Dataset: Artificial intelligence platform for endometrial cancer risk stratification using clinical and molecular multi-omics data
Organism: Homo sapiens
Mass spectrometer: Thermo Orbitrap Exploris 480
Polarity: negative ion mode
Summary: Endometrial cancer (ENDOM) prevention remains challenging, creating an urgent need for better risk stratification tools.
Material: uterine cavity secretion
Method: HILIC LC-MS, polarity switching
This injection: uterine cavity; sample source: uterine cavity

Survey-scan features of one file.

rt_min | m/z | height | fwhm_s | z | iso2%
3.34 | 319.264 | 3.0e5 | 4 | - | -
3.36 | 224.068 | 2.0e6 | 23 | - | -
3.36 | 380.714 | 1.3e6 | 3 | - | -
3.36 | 494.242 | 1.2e6 | 11 | 1 | 37
3.36 | 193.002 | 7.5e5 | 23 | - | -
3.36 | 243.171 | 6.0e5 | 13 | - | -
3.36 | 759.565 | 5.0e5 | 3 | - | -
3.36 | 183.077 | 4.9e5 | 18 | - | -
3.36 | 196.999 | 4.6e5 | 7 | - | -
3.36 | 361.275 | 3.3e5 | 7 | - | -
3.36 | 230.067 | 2.7e5 | 10 | - | -
3.37 | 558.334 | 4.1e6 | 11 | 1 | 34
3.37 | 305.055 | 2.5e6 | 7 | - | -
3.37 | 258.055 | 2.3e6 | 16 | 1 | -
3.37 | 117.019 | 1.7e6 | 15 | - | -
3.37 | 253.135 | 1.6e6 | 17 | - | -
3.37 | 235.070 | 1.3e6 | 7 | - | -
3.37 | 116.972 | 8.8e5 | 22 | - | -
3.37 | 307.051 | 7.1e5 | 8 | - | -
3.37 | 910.581 | 6.2e5 | 7 | 1 | -
3.37 | 908.568 | 5.8e5 | 6 | - | -
3.37 | 365.015 | 5.3e5 | 17 | - | -
3.37 | 279.097 | 5.1e5 | 8 | - | -
3.37 | 253.217 | 4.2e5 | 34 | - | -
3.37 | 602.302 | 4.0e5 | 10 | - | -
3.37 | 815.537 | 4.0e5 | 4 | - | -
3.37 | 118.969 | 3.7e5 | 23 | - | -
3.37 | 616.292 | 3.5e5 | 7 | - | -
3.37 | 393.195 | 3.1e5 | 3 | - | -
3.38 | 211.026 | 1.7e6 | 6 | - | -
3.38 | 659.513 | 7.1e5 | 3 | - | -
3.38 | 334.117 | 5.7e5 | 8 | - | -
3.38 | 329.038 | 4.4e5 | 15 | - | -
3.38 | 213.023 | 4.4e5 | 5 | - | -
3.38 | 147.030 | 3.8e5 | 15 | - | -
3.38 | 259.040 | 2.8e5 | 19 | - | -
3.39 | 288.620 | 2.1e6 | 5 | 2 | -
3.39 | 266.089 | 1.8e6 | 23 | - | -
3.39 | 326.111 | 1.3e6 | 27 | - | -
3.39 | 72.009 | 5.9e5 | 34 | - | -
